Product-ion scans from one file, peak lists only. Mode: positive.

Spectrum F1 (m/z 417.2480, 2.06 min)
127.1106:100 142.0821:92 156.8948:83 177.8185:98 265.7293:84

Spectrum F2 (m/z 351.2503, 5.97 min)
60.4124:2 88.9505:2 91.4053:2 91.7018:2 172.0371:2 177.3806:2 216.4940:7 351.2504:100

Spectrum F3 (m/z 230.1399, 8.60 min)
79.0212:14 124.0868:3 144.9471:100 188.9366:9 206.9478:5 230.1398:22

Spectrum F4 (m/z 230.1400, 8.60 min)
79.0212:4 144.9471:100 188.9369:31 206.9475:21 230.1400:38
